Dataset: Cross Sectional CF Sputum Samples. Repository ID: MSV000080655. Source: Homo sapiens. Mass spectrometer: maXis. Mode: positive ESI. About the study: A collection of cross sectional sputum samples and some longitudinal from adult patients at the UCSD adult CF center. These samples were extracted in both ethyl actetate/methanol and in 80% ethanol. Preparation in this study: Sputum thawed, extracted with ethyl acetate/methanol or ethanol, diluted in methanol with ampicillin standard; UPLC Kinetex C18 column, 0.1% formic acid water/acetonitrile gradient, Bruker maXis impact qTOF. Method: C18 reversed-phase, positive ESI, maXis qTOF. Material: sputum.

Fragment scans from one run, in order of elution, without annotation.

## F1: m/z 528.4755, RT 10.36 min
strong (>30%): 528.4756 283.2598
medium (5-30%): 142.9363 241.1335 216.9178 80.0506 271.1646 284.2560 286.2974 461.0001 282.3020 322.1446 134.0236 263.2328 183.1389 349.1930 230.0188 298.2977 191.0073 233.0952 243.2527 268.8258

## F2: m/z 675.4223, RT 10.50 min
strong (>30%): 675.4234
medium (5-30%): 123.1142 138.9003 345.0526 168.0329 335.2453 351.2134 119.0869 172.1161 196.8653 518.3571 278.9953 317.8806 208.8952 152.0409 152.0777 200.8600 264.8510 244.8834 379.1917 225.1100 265.2592

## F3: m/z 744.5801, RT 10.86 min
strong (>30%): 184.0739
medium (5-30%): 601.5200 742.5777 603.5341 339.0711 233.0298 294.2163 189.1030 164.9168 289.9830 175.1496 681.4880 439.1940 146.9781 309.1698 469.3619 291.9905 162.0497 312.2253 508.8160 176.0638 193.0822

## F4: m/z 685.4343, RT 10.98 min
strong (>30%): 685.4333
medium (5-30%): 283.2584 251.7247 216.9230 309.1205 375.9779 607.4675 497.2693 214.1513 382.7771 352.2201 170.0360 190.9058 360.9666 318.8672 665.4555 681.5701 310.3064 328.9599 354.8852 446.2372 624.4293

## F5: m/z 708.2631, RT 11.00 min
strong (>30%): 667.2347 669.2345 668.2405 708.2603
medium (5-30%): 184.0725 670.2422 663.4512 685.2521 667.3195 664.4524 310.8286 643.5096 194.1110 547.7753 583.1878 607.3792 686.2571 257.0834 551.3637 202.2487 576.6293 620.2985

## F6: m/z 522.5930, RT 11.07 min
strong (>30%): 522.5919
medium (5-30%): 184.8927 381.3360 226.9478 135.0035 162.0456 506.5215 166.0954 243.1667 218.9174 284.2862 137.8548 485.3569 255.0566 329.1299 486.3516 431.2677 382.3296 457.2985 176.0581 209.0732 252.8738

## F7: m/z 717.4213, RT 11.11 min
strong (>30%): 497.2756 184.0718
medium (5-30%): 717.4254 317.8836 118.8762 216.9144 193.1586 226.9484 324.2345 443.2005 619.9792 138.9092 661.3344 533.0959 162.0489 150.9883 321.9655 134.9939 185.0724 340.2786 189.0311 191.1882

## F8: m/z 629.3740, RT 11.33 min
strong (>30%): 629.3744
medium (5-30%): 190.0473 199.1538 316.1790 263.9478 87.9770 105.0039 218.9164 280.9016 609.4101 627.5237 149.0726 200.9497 233.0321 133.0820 192.0394 231.0667 440.2030 477.0333 190.0254 326.0929 138.1097

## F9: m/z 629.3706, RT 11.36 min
strong (>30%): 629.3718
medium (5-30%): 496.2536 184.8864 167.0447 210.1207 191.0128 218.0775 585.4405 256.8184 297.0287 558.5513 489.9003 216.9149 226.9598 264.8608 434.1208 176.0630 312.9591 364.0737 453.3153 206.0345 295.2702

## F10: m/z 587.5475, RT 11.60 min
strong (>30%): 587.5430
medium (5-30%): 226.9558 216.9255 176.1108 171.1471 255.3170 307.8262 323.1588 104.0180 188.0243 301.0128 163.1139 280.9142 211.0266 218.9228 298.0986 338.9423 468.9776 189.0288 219.0016 365.1784 227.2144

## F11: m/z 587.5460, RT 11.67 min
strong (>30%): 587.5475
medium (5-30%): 226.9507 206.9001 158.9617 156.9579 269.8210 108.0340 135.0082 465.2271 132.9878 162.0508 300.9992 175.0389 556.2613 275.0018 231.0875 233.0256 382.8353 193.9751 216.9238 168.8869 269.2383

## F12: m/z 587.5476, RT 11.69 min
strong (>30%): 587.5484
medium (5-30%): 281.2380 210.0634 84.9529 381.0020 255.2126 138.8277 465.2361 160.9683 435.2282 226.9841 184.8786 289.2588 405.4356 147.9025 323.2951 214.9959 105.0043 135.0025 474.3188 190.0225 322.9127

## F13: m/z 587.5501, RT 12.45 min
strong (>30%): 587.5494
medium (5-30%): 233.0279 216.9200 147.0095 134.0203 295.9026 226.9525 302.8166 249.7985 385.9774 218.9168 219.0021 235.9178 373.1774 381.1943 208.8897 206.9091 218.9756 280.9049 214.8795 278.1993 395.0599

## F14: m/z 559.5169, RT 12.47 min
strong (>30%): 559.5129
medium (5-30%): 158.9654 556.4915 226.9413 294.1811 163.0578 205.8943 188.9109 168.9950 189.0114 233.0281 321.9281 375.1331 80.9473 255.0466 397.4683 162.0476 316.0328 357.1460 243.9348 358.0971 90.9739

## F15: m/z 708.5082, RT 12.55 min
strong (>30%): 607.3897 663.4521 551.3259 495.2640 664.4577 496.2672 552.3313 439.2006
medium (5-30%): 665.4498 608.3922 516.3349 231.0206 609.3911 126.0740 257.1114 308.0338 260.0940 319.8755 639.5040 708.5185 218.9296 551.1008

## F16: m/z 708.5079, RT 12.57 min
strong (>30%): 607.3842 663.4513 551.3283 495.2604 664.4532
medium (5-30%): 608.3898 552.3333 496.2641 609.3864 551.4075 439.2046 665.4395 226.9496 233.0266 288.9362 216.9288 607.2344 269.9571 616.8195 90.0735 497.2686 379.9104

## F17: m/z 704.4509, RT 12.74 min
strong (>30%): 663.4514 607.3906
medium (5-30%): 685.4373 701.4120 184.0697 551.3298 393.8625 339.2873 702.4091 364.2675 249.8795 256.9681 340.3159 664.4621 665.4388 404.9146 564.5527 687.4524 227.1214 421.2042 575.4496 331.9371

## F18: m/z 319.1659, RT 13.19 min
strong (>30%): 319.1660 213.1108
medium (5-30%): 237.1075 214.1136 262.1109 236.1082 238.1070 217.2081 250.1082 278.1361 107.0617 302.1215 186.8027 257.1407 145.0611 236.1528 192.1192 122.0600 222.0883 149.0774 198.0974 239.1144

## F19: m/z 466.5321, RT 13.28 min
strong (>30%): 466.5331
medium (5-30%): 403.8349 352.1483 304.1418 215.2752 160.9753 183.0930 170.9934 184.8942 234.0094 319.1575 106.9312 465.0289 244.8361 184.0761 344.1476 393.3572 322.3797 385.1718 335.1862 342.7881 284.8659

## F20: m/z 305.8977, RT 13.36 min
strong (>30%): 226.8922 208.8799 264.8756 172.8603 258.8828
medium (5-30%): 282.8886 218.8603 266.8748 240.9038 284.8796 190.8699 227.8950 207.1242 236.8804 246.8625 304.2980 215.8996 100.9530 238.9203 166.0970 189.8788 217.8962
